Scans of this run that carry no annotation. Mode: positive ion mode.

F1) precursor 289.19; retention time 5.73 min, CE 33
271.20 <999> 233.20 <155> 215.16 <140> 231.28 <105> 179.15 <97>
261.17 <84> 205.15 <72> 110.99 <55> 161.10 <54> 177.06 <53>
149.03 <52> 201.29 <51> 245.28 <51> 229.19 <49> 191.20 <48>
219.20 <48> 189.10 <47> 159.10 <46> 221.04 <44> 133.04 <44>
119.02 <44> 94.90 <44> 163.18 <41> 187.20 <41> 203.25 <40>

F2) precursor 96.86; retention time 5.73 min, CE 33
96.85 <999> 67.04 <2>

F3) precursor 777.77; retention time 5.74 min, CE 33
521.53 <999> 497.46 <820> 522.57 <224> 495.40 <179> 498.50 <151>
496.72 <86> 523.59 <73>

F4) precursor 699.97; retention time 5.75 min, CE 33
429.36 <999> 357.45 <436> 681.33 <316> 430.51 <110> 682.51 <78>
375.06 <67> 641.63 <55> 385.35 <41>

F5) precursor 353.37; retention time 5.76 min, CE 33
335.45 <999> 306.38 <752> 307.28 <528> 321.37 <476> 217.03 <456>
256.59 <373> 317.31 <320> 134.88 <308> 318.26 <271> 143.14 <190>
337.16 <146> 308.25 <141> 227.15 <125> 178.09 <119> 309.04 <115>
325.59 <97> 336.34 <85> 319.91 <67> 316.55 <63>

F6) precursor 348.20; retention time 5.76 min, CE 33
331.16 <999>

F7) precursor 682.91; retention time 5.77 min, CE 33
665.81 <999> 664.82 <450> 413.15 <383> 647.73 <344> 519.42 <215>
667.95 <165> 371.60 <160> 426.30 <150> 584.69 <149> 347.40 <137>
405.45 <130> 425.17 <129> 507.67 <129> 651.66 <123> 511.77 <115>
369.55 <105> 646.65 <104> 280.56 <101> 470.13 <96> 327.14 <92>
608.48 <73> 427.21 <72> 629.82 <69> 498.96 <65> 387.47 <61>
441.34 <60> 368.38 <59> 668.83 <57> 345.04 <56> 370.69 <56>
313.32 <54> 520.38 <51> 563.67 <50> 597.48 <48> 654.74 <46>
628.72 <46>

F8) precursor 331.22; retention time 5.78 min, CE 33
313.44 <999>

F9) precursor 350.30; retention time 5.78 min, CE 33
332.16 <999> 333.32 <60>

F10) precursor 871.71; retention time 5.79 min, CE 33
593.51 <999> 533.49 <398> 594.47 <283> 592.64 <160> 534.52 <113>

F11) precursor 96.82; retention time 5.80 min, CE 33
95.99 <999> 96.92 <180>

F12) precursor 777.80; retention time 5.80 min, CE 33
521.52 <999> 497.51 <506> 522.56 <231> 498.52 <120>

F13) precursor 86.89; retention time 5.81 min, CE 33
87.06 <999> 86.40 <321>

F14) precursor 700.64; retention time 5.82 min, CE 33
683.39 <999> 429.40 <246> 357.40 <100> 681.45 <54> 430.47 <49>

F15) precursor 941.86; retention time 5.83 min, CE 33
659.65 <999> 685.59 <752> 660.60 <265> 686.53 <242> 779.81 <118>
497.55 <74> 523.64 <56> 780.92 <43>

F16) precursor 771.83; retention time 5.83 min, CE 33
493.48 <999> 519.39 <449> 494.60 <196> 520.44 <116>

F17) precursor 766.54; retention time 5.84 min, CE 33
587.60 <999> 569.73 <246> 335.30 <72> 747.83 <65> 731.66 <64>
733.96 <59> 309.30 <52> 593.55 <47> 748.81 <44> 463.56 <42>

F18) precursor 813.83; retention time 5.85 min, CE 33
519.52 <999> 535.52 <626> 520.53 <241> 536.52 <139>

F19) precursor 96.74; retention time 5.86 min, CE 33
95.93 <999> 97.07 <159>

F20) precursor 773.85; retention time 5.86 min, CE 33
493.59 <999> 494.55 <727> 519.59 <437> 520.53 <344> 492.78 <186>
491.50 <170> 521.59 <111> 495.56 <108> 522.58 <61>

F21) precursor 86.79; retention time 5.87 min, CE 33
86.93 <999> 86.21 <85>

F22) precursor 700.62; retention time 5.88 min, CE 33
683.55 <999> 429.35 <376> 357.36 <197> 682.76 <165> 681.58 <139>
430.28 <86> 663.60 <59> 641.50 <59>

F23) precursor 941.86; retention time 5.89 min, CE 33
685.52 <999> 659.63 <948> 686.62 <266> 660.65 <253> 779.80 <113>
497.60 <65> 523.50 <64> 780.77 <54>

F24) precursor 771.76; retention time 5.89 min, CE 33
491.51 <999> 493.53 <796> 521.42 <389> 519.46 <359> 492.48 <224>
494.61 <167> 520.51 <122> 522.46 <99>

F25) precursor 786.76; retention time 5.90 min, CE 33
491.32 <999> 507.47 <588> 535.52 <312> 492.38 <282> 519.52 <214>
536.58 <150> 749.59 <126> 503.57 <120> 493.58 <105> 524.56 <99>
484.66 <93> 767.51 <84> 508.51 <79> 502.48 <70> 579.38 <68>
520.59 <57> 511.52 <49> 512.48 <46> 752.99 <45> 505.67 <43>
753.81 <43> 737.20 <43> 483.50 <42> 683.05 <41> 313.45 <41>
751.98 <41>

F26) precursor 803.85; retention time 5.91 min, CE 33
521.55 <999> 523.62 <883> 522.60 <237> 524.56 <210>

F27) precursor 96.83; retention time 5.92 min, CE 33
95.87 <999> 96.90 <127>

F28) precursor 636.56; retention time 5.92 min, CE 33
619.52 <999> 601.64 <605> 341.39 <455> 335.34 <413> 261.33 <128>
243.35 <41>

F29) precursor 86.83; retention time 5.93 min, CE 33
86.89 <999> 86.03 <60>

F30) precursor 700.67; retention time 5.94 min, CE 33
683.66 <999> 683.05 <300> 429.37 <198> 357.30 <85> 681.50 <69>

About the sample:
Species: Nicotiana tabacum
Run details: strain: White Burley; material: leaf; method: LC-MS positive ion mode, Thermo LTQ
Project: M-CMV infected Nicotiana tabacum
